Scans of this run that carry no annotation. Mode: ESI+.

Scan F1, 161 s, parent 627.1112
(625.292 999)
(136.057 356)
(112.050 295)
(161.055 257)
(624.301 244)
(453.207 231)
(357.177 211)
(511.227 208)
(510.235 203)
(505.052 180)
(599.615 173)
(216.085 168)
(625.240 168)
(172.106 165)
(268.195 165)
(325.153 165)
(627.105 163)
(342.182 160)

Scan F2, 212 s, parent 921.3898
(868.320 999)
(284.086 901)
(809.564 884)
(871.117 868)
(681.840 835)
(697.182 835)
(775.025 819)
(813.880 802)
(882.324 802)
(667.959 786)
(478.078 770)
(688.282 737)
(96.922 720)
(717.403 720)
(370.180 704)
(379.060 704)
(435.949 704)
(839.399 704)

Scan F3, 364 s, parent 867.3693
(453.167 999)
(454.170 398)
(456.161 102)
(455.175 99)
(437.181 98)
(296.885 79)
(726.954 77)
(453.287 75)
(356.170 74)
(412.154 68)
(184.075 63)
(323.845 63)
(692.078 63)
(779.219 63)
(361.079 62)
(438.280 62)
(438.988 62)
(354.406 61)

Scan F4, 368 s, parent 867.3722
(453.166 999)
(454.170 270)
(455.166 156)
(453.217 54)
(456.172 38)
(437.196 36)
(455.260 23)
(455.226 22)
(318.097 21)
(317.048 16)
(371.117 16)
(484.168 15)
(447.264 15)
(452.725 15)
(649.194 15)
(218.229 15)
(616.008 14)
(682.784 14)

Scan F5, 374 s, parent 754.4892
(437.194 999)
(439.188 257)
(184.066 230)
(438.191 230)
(647.854 202)
(422.253 184)
(438.268 165)
(176.064 145)
(421.045 145)
(112.957 142)
(185.077 140)
(184.088 133)
(204.086 129)
(548.163 129)
(387.055 122)
(343.131 117)
(452.033 117)
(130.102 115)

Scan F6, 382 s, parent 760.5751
(184.070 999)
(185.070 158)
(487.995 137)
(415.094 136)
(421.951 126)
(216.114 123)
(339.975 121)
(345.027 114)
(188.006 108)
(405.046 105)
(426.906 105)
(264.274 103)
(529.077 103)
(365.080 101)
(473.914 101)
(255.130 99)
(329.887 99)
(473.970 99)

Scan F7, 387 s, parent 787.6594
(184.072 999)
(117.088 204)
(115.075 181)
(86.013 169)
(438.188 133)
(667.294 125)
(140.079 119)
(667.757 110)
(124.998 108)
(449.318 106)
(204.082 104)
(352.040 104)
(641.015 102)
(126.141 100)
(339.288 100)
(368.151 100)
(175.124 98)
(416.849 98)

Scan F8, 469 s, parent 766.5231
(184.070 999)
(467.373 952)
(589.479 312)
(185.074 260)
(239.239 256)
(627.531 239)
(198.145 234)
(607.484 218)
(483.264 194)
(468.373 189)
(590.481 185)
(227.134 178)
(99.881 170)
(124.120 170)
(763.592 163)
(507.408 161)
(531.989 156)
(204.085 154)

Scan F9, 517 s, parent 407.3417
(407.340 999)
(182.080 116)
(264.268 86)
(184.069 79)
(265.267 57)
(124.996 55)
(183.091 44)
(195.087 41)
(87.095 34)
(384.176 33)
(149.131 32)
(86.091 31)
(364.210 31)
(107.083 30)
(121.037 30)
(182.124 29)
(202.170 29)
(405.234 29)

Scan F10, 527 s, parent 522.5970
(522.594 999)
(81.025 73)
(426.407 68)
(447.135 68)
(84.081 65)
(184.070 62)
(424.380 62)
(86.092 59)
(160.095 59)
(242.278 59)
(230.035 57)
(520.582 56)
(401.936 53)
(98.993 52)
(124.997 52)
(401.215 52)
(474.343 51)
(382.302 50)

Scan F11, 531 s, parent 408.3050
(184.072 999)
(264.267 365)
(250.173 167)
(140.070 161)
(86.094 159)
(267.173 142)
(95.069 134)
(199.022 134)
(331.119 134)
(106.070 125)
(137.128 125)
(142.027 125)
(150.069 125)
(131.986 123)
(184.881 123)
(195.090 121)
(184.104 119)
(354.042 119)

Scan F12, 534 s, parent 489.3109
(489.309 999)
(144.978 241)
(184.064 203)
(487.356 200)
(291.227 190)
(332.307 187)
(199.062 181)
(231.116 181)
(310.314 181)
(125.956 178)
(404.215 171)
(137.128 165)
(144.995 159)
(282.226 155)
(323.066 155)
(192.043 152)
(294.036 136)
(436.302 136)

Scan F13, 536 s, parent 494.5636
(494.564 999)
(95.085 95)
(223.123 92)
(308.122 85)
(97.098 84)
(388.370 82)
(184.077 80)
(318.324 80)
(302.222 78)
(82.069 77)
(366.760 75)
(206.121 74)
(256.256 73)
(194.092 71)
(364.172 71)
(219.865 70)
(489.265 70)
(491.313 70)

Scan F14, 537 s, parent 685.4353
(685.437 999)
(184.071 769)
(683.419 205)
(132.943 202)
(254.258 185)
(497.282 183)
(627.409 172)
(258.153 159)
(552.335 159)
(408.238 146)
(305.212 144)
(161.103 140)
(86.090 138)
(135.113 129)
(145.095 127)
(391.240 127)
(491.304 127)
(247.207 123)

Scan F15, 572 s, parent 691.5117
(691.509 999)
(184.073 795)
(551.503 172)
(689.677 160)
(178.173 154)
(688.655 150)
(91.046 144)
(176.154 142)
(101.057 140)
(311.239 133)
(131.070 131)
(265.279 127)
(501.379 127)
(166.025 123)
(322.263 123)
(689.622 123)
(321.236 121)
(465.221 121)

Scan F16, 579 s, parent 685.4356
(685.439 999)
(609.400 139)
(440.722 136)
(133.101 134)
(184.080 129)
(93.064 127)
(339.301 125)
(166.129 122)
(543.462 118)
(177.110 109)
(440.205 109)
(163.998 108)
(193.907 108)
(155.168 106)
(651.408 104)
(291.230 101)
(553.320 101)
(531.173 99)

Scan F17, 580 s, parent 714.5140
(577.517 999)
(184.071 992)
(575.509 357)
(576.505 226)
(308.291 186)
(95.081 174)
(265.249 174)
(109.097 170)
(111.114 164)
(337.275 158)
(121.098 140)
(573.486 132)
(239.231 115)
(508.373 99)
(388.272 96)
(322.259 92)
(97.100 86)
(171.119 86)

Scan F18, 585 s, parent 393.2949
(149.020 999)
(184.072 321)
(150.024 212)
(264.270 174)
(86.094 142)
(213.117 135)
(126.003 126)
(127.002 117)
(196.111 111)
(338.159 108)
(124.994 93)
(233.102 93)
(259.028 90)
(255.102 88)
(160.075 86)
(180.083 86)
(308.303 86)
(309.159 84)

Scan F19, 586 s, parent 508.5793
(508.580 999)
(435.379 112)
(222.075 103)
(227.176 103)
(506.551 100)
(256.300 97)
(118.086 96)
(98.981 94)
(418.331 90)
(431.295 90)
(506.451 89)
(97.101 87)
(285.289 87)
(488.521 86)
(296.340 83)
(85.097 81)
(270.308 81)
(153.072 78)

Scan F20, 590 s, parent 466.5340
(466.532 999)
(464.417 209)
(313.255 171)
(329.269 171)
(94.071 162)
(89.054 147)
(428.356 147)
(66.086 141)
(105.071 128)
(395.350 128)
(226.248 124)
(379.260 122)
(184.075 115)
(223.090 113)
(331.144 111)
(464.510 109)
(110.079 105)
(242.277 102)

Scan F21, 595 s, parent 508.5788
(508.579 999)
(463.384 141)
(492.555 140)
(327.235 126)
(113.090 121)
(184.893 118)
(266.063 109)
(300.238 108)
(275.164 101)
(254.273 98)
(101.065 96)
(256.256 91)
(380.353 91)
(459.216 89)
(264.263 86)
(207.133 84)
(256.297 82)
(306.282 81)

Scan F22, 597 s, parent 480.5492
(480.547 999)
(464.516 236)
(254.288 203)
(133.100 154)
(226.248 152)
(341.288 152)
(477.673 145)
(403.267 142)
(242.290 130)
(282.310 130)
(391.319 125)
(162.098 121)
(421.285 116)
(241.276 113)
(137.053 111)
(298.123 111)
(436.409 111)
(326.207 109)

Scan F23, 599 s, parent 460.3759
(460.378 999)
(418.331 326)
(443.239 122)
(87.095 113)
(394.336 113)
(151.012 104)
(361.144 103)
(417.349 103)
(184.078 101)
(105.063 97)
(191.179 94)
(233.027 94)
(391.185 94)
(351.329 92)
(190.119 90)
(192.920 86)
(291.115 81)
(419.320 81)

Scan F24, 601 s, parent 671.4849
(671.485 999)
(669.481 275)
(252.266 225)
(337.276 180)
(354.268 174)
(260.099 166)
(557.380 152)
(204.086 135)
(339.290 135)
(403.308 135)
(117.085 133)
(156.143 133)
(339.346 127)
(132.103 125)
(176.992 125)
(333.210 125)
(171.117 123)
(138.126 121)

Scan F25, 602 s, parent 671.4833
(671.483 999)
(311.286 204)
(535.443 173)
(120.960 157)
(119.083 150)
(669.476 150)
(227.134 147)
(208.101 145)
(351.299 143)
(274.080 140)
(495.467 140)
(138.052 131)
(190.111 131)
(229.809 131)
(333.208 131)
(467.399 131)
(177.118 129)
(184.069 124)

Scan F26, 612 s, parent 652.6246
(264.266 999)
(184.073 528)
(265.271 422)
(649.453 318)
(253.270 255)
(282.280 222)
(252.269 211)
(393.215 195)
(649.464 189)
(604.674 182)
(110.073 151)
(168.898 146)
(222.959 144)
(650.591 140)
(387.219 135)
(85.097 133)
(149.097 133)
(613.618 133)

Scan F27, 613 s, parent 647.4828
(264.266 999)
(265.269 429)
(647.485 362)
(644.458 224)
(282.274 212)
(184.074 188)
(645.492 182)
(283.287 176)
(313.276 166)
(309.155 163)
(252.267 157)
(491.347 140)
(317.201 138)
(86.094 130)
(354.259 126)
(190.116 124)
(489.405 124)
(372.243 122)

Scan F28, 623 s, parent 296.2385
(296.236 999)
(112.020 256)
(254.136 188)
(133.073 154)
(201.137 154)
(137.863 152)
(238.159 147)
(280.223 145)
(91.052 141)
(189.111 130)
(203.090 130)
(194.095 128)
(265.127 122)
(120.076 117)
(167.077 115)
(149.056 113)
(95.057 109)
(172.079 109)

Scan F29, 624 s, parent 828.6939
(184.072 999)
(264.269 762)
(630.628 510)
(649.631 389)
(648.630 313)
(618.612 287)
(265.268 285)
(810.676 279)
(305.978 253)
(252.264 221)
(206.059 197)
(826.487 193)
(101.059 191)
(184.102 179)
(687.625 173)
(642.584 166)
(633.626 162)
(123.115 160)

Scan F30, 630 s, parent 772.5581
(184.073 999)
(185.075 135)
(772.561 96)
(104.104 91)
(493.390 80)
(195.002 75)
(219.121 72)
(333.216 71)
(467.361 71)
(283.139 68)
(515.360 67)
(195.102 66)
(633.511 66)
(283.180 65)
(600.499 65)
(756.582 64)
(124.999 63)
(186.077 62)

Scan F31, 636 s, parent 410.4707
(410.471 999)
(83.085 132)
(184.074 121)
(408.414 109)
(214.091 107)
(140.982 102)
(393.259 102)
(109.097 100)
(320.335 100)
(360.242 100)
(188.140 96)
(408.362 94)
(176.064 92)
(148.092 85)
(242.281 81)
(396.178 81)
(198.992 75)
(87.112 64)

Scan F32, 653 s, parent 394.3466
(394.345 999)
(169.081 230)
(270.093 230)
(150.119 201)
(255.893 189)
(340.357 183)
(169.107 180)
(108.999 174)
(202.176 165)
(264.273 165)
(158.955 151)
(392.365 145)
(134.093 133)
(148.082 133)
(206.087 130)
(214.108 130)
(227.126 130)
(244.123 127)

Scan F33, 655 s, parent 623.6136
(264.267 999)
(282.275 214)
(252.267 151)
(264.189 140)
(401.007 130)
(508.557 130)
(606.589 114)
(237.214 108)
(371.305 108)
(236.233 106)
(282.309 104)
(132.098 102)
(357.147 102)
(393.271 102)
(270.263 99)
(264.037 97)
(292.292 95)
(365.304 95)

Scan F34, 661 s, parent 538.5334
(282.279 999)
(536.607 322)
(299.299 279)
(536.577 188)
(282.315 107)
(281.292 88)
(105.067 70)
(255.015 69)
(283.284 66)
(536.730 64)
(126.877 63)
(525.296 63)
(256.264 62)
(256.303 62)
(257.262 59)
(300.308 59)
(334.840 59)
(439.353 59)

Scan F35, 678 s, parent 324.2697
(324.269 999)
(99.011 286)
(112.016 190)
(210.133 125)
(149.133 115)
(100.017 107)
(155.074 97)
(322.215 91)
(104.008 90)
(286.307 90)
(101.019 88)
(113.022 88)
(282.275 88)
(266.140 84)
(310.316 84)
(280.152 82)
(236.116 81)
(268.122 81)

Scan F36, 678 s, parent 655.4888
(655.493 999)
(588.529 256)
(653.471 192)
(560.359 168)
(93.075 131)
(162.996 131)
(151.109 120)
(171.085 120)
(265.273 113)
(612.027 112)
(267.088 110)
(89.059 104)
(277.205 102)
(474.172 102)
(255.231 100)
(144.074 99)
(267.260 99)
(319.271 99)

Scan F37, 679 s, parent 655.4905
(655.490 999)
(319.225 174)
(588.529 126)
(264.269 122)
(390.340 85)
(375.204 83)
(216.934 79)
(211.042 71)
(280.902 70)
(611.356 70)
(458.051 69)
(179.140 68)
(431.024 68)
(446.006 68)
(590.558 68)
(255.229 67)
(634.215 67)
(261.219 65)

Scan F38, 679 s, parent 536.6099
(536.613 999)
(282.278 566)
(283.278 241)
(284.327 183)
(264.276 158)
(299.307 147)
(310.307 131)
(281.299 125)
(270.240 100)
(110.096 93)
(256.256 92)
(243.220 87)
(295.234 87)
(175.150 86)
(164.053 82)
(351.188 80)
(256.304 79)
(279.295 77)

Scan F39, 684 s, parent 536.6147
(536.614 999)
(282.279 882)
(264.262 217)
(534.473 193)
(533.472 180)
(283.285 161)
(281.340 152)
(534.508 152)
(126.102 137)
(492.555 137)
(299.297 132)
(278.918 130)
(318.791 130)
(240.275 126)
(282.325 126)
(363.397 122)
(200.952 119)
(518.416 119)

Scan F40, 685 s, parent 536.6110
(282.277 999)
(536.609 690)
(132.984 251)
(299.304 205)
(264.262 183)
(282.316 162)
(492.536 146)
(283.283 140)
(209.923 136)
(419.216 134)
(533.544 132)
(120.052 130)
(140.138 128)
(300.305 118)
(522.572 118)
(472.483 112)
(254.279 110)
(504.343 110)

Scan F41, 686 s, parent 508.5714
(508.576 999)
(264.264 180)
(256.258 143)
(284.287 106)
(236.231 105)
(252.260 93)
(506.528 83)
(162.992 64)
(283.256 64)
(397.967 64)
(466.502 62)
(326.997 62)
(490.539 62)
(226.251 60)
(265.252 56)
(254.282 55)
(336.807 55)
(414.339 54)

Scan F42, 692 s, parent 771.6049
(184.071 999)
(627.533 327)
(769.596 233)
(628.537 207)
(79.050 197)
(597.490 186)
(341.306 184)
(643.528 181)
(195.097 176)
(393.007 171)
(519.387 171)
(139.115 164)
(633.568 164)
(768.651 164)
(164.020 161)
(341.340 161)
(731.493 161)
(578.517 158)

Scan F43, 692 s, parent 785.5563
(184.072 999)
(785.560 289)
(783.567 186)
(146.977 154)
(185.072 154)
(783.605 147)
(723.482 143)
(781.564 127)
(782.564 113)
(725.568 102)
(122.104 93)
(191.099 91)
(186.077 90)
(87.097 87)
(451.381 87)
(655.476 87)
(184.102 86)
(725.521 86)

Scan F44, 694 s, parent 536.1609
(282.275 999)
(301.054 740)
(299.058 696)
(281.049 646)
(264.262 570)
(345.977 473)
(341.019 451)
(149.041 429)
(283.042 426)
(344.975 418)
(300.060 375)
(415.027 350)
(282.053 346)
(147.065 343)
(262.251 339)
(534.527 296)
(167.104 292)
(283.275 274)

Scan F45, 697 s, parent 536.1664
(299.060 999)
(299.302 562)
(282.283 539)
(503.114 505)
(167.059 471)
(415.035 426)
(284.290 422)
(417.025 396)
(416.037 385)
(223.059 373)
(359.027 358)
(281.312 339)
(418.055 339)
(281.287 328)
(534.572 328)
(212.231 305)
(149.041 298)
(262.253 290)

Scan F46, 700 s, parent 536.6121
(536.610 999)
(282.279 442)
(284.297 321)
(256.261 250)
(264.264 248)
(301.055 243)
(262.252 205)
(534.593 177)
(299.061 170)
(299.305 170)
(300.314 163)
(506.507 163)
(265.267 158)
(492.543 156)
(83.085 146)
(205.129 142)
(240.031 142)
(107.082 139)

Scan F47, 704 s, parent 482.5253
(482.524 999)
(480.513 939)
(480.545 745)
(284.299 240)
(254.280 215)
(257.257 191)
(132.157 171)
(256.260 163)
(286.290 150)
(177.107 143)
(200.193 137)
(465.527 137)
(268.298 132)
(261.147 130)
(174.968 128)
(468.350 128)
(480.420 124)
(464.510 117)

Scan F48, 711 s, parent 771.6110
(771.602 999)
(627.536 128)
(494.395 127)
(515.368 125)
(184.109 109)
(599.514 98)
(341.298 95)
(577.508 94)
(489.347 86)
(437.348 80)
(626.517 79)
(710.587 75)
(213.106 74)
(769.676 74)
(321.271 72)
(567.576 71)
(265.246 70)
(125.070 69)

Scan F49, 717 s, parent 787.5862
(184.071 999)
(725.504 139)
(785.575 124)
(784.651 121)
(185.074 111)
(533.424 99)
(300.893 93)
(367.252 90)
(463.239 90)
(276.227 83)
(112.152 78)
(676.623 78)
(195.007 77)
(361.220 77)
(95.046 75)
(503.375 75)
(651.523 75)
(785.673 75)

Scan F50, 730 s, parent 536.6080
(536.610 999)
(282.278 249)
(284.291 150)
(282.309 129)
(339.176 122)
(252.263 118)
(277.924 111)
(451.347 111)
(363.834 108)
(492.536 108)
(286.358 104)
(135.000 101)
(144.076 101)
(521.572 101)
(534.602 99)
(218.914 97)
(220.945 95)
(264.264 95)

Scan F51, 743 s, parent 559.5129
(559.511 999)
(216.924 343)
(192.128 303)
(149.124 270)
(359.981 234)
(218.047 231)
(386.359 227)
(343.123 213)
(226.945 209)
(138.068 191)
(284.310 191)
(90.974 188)
(557.581 188)
(308.984 184)
(158.967 177)
(230.035 177)
(249.108 177)
(148.050 162)

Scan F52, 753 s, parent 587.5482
(587.548 999)
(269.258 229)
(585.597 190)
(400.217 188)
(90.970 182)
(585.519 182)
(176.061 174)
(184.888 168)
(233.014 168)
(219.056 160)
(121.096 152)
(373.239 152)
(384.350 152)
(583.555 149)
(104.008 146)
(324.899 141)
(362.911 141)
(147.013 135)

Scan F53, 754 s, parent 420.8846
(226.948 999)
(158.963 811)
(389.100 565)
(419.267 549)
(218.921 540)
(144.072 532)
(215.989 516)
(209.037 491)
(363.210 475)
(296.167 459)
(418.183 459)
(82.944 450)
(196.081 450)
(266.002 450)
(211.054 442)
(227.126 434)
(249.159 434)
(322.146 426)

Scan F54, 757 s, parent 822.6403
(822.634 999)
(216.924 190)
(309.178 186)
(305.179 167)
(117.054 160)
(309.269 155)
(241.096 148)
(146.982 143)
(820.592 139)
(639.495 136)
(269.216 134)
(555.941 134)
(560.495 129)
(643.571 129)
(176.074 127)
(615.576 127)
(147.117 122)
(202.064 122)

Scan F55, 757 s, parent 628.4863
(560.496 999)
(561.496 296)
(243.944 149)
(265.219 143)
(560.566 134)
(542.476 128)
(90.975 125)
(230.978 123)
(569.773 123)
(145.106 121)
(421.018 117)
(586.979 117)
(564.589 115)
(341.346 112)
(528.558 112)
(176.145 110)
(563.570 108)
(162.049 106)

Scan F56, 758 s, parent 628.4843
(560.499 999)
(561.496 465)
(562.501 153)
(90.974 101)
(313.272 96)
(187.148 92)
(302.007 79)
(162.992 78)
(254.251 78)
(506.585 76)
(426.162 75)
(158.963 73)
(226.960 73)
(626.616 73)
(314.935 71)
(463.395 69)
(584.543 69)
(565.068 67)

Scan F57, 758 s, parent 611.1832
(355.071 999)
(356.069 652)
(239.093 506)
(285.006 472)
(357.067 431)
(147.058 394)
(301.047 320)
(344.972 306)
(221.082 285)
(389.306 285)
(299.054 265)
(166.095 248)
(80.921 238)
(357.969 235)
(608.542 235)
(176.064 231)
(557.260 231)
(133.011 228)

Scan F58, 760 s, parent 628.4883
(560.502 999)
(561.508 525)
(562.503 115)
(562.551 64)
(561.588 53)
(560.596 47)
(313.276 44)
(337.280 39)
(95.085 35)
(479.271 35)
(355.317 34)
(105.071 33)
(419.135 32)
(191.182 31)
(315.293 31)
(564.330 30)
(109.095 29)
(446.678 29)

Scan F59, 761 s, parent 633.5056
(633.504 999)
(562.509 319)
(563.507 268)
(343.228 189)
(562.588 161)
(561.511 156)
(321.248 151)
(631.617 147)
(141.942 142)
(264.272 142)
(96.920 133)
(141.051 126)
(315.268 121)
(205.759 119)
(575.363 119)
(84.039 116)
(226.049 116)
(282.277 114)

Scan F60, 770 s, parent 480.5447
(480.546 999)
(434.867 75)
(254.313 58)
(465.569 54)
(345.227 52)
(226.228 49)
(147.014 48)
(254.286 48)
(226.029 45)
(479.031 45)
(278.991 43)
(354.987 43)
(85.100 42)
(478.531 42)
(465.516 41)
(255.281 40)
(162.992 39)
(211.199 39)

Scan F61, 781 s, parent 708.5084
(607.392 999)
(551.334 968)
(495.262 697)
(608.403 466)
(552.334 443)
(664.446 437)
(609.401 409)
(663.445 409)
(665.490 257)
(185.072 220)
(125.017 209)
(641.504 209)
(164.000 198)
(404.099 183)
(496.268 178)
(184.063 175)
(298.982 172)
(440.205 169)

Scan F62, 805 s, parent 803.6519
(184.069 999)
(185.076 238)
(536.501 184)
(647.803 150)
(661.612 148)
(274.146 139)
(255.998 134)
(311.881 129)
(490.796 129)
(104.103 125)
(126.110 125)
(288.911 125)
(730.797 125)
(405.859 123)
(760.598 123)
(602.549 120)
(313.280 118)
(464.912 118)

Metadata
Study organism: Homo sapiens
Mass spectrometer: maXis
Preparation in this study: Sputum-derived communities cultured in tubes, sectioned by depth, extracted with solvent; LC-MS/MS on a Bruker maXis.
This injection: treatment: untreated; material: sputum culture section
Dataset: 3D WinCF Tubes
Tags: cystic fibrosis
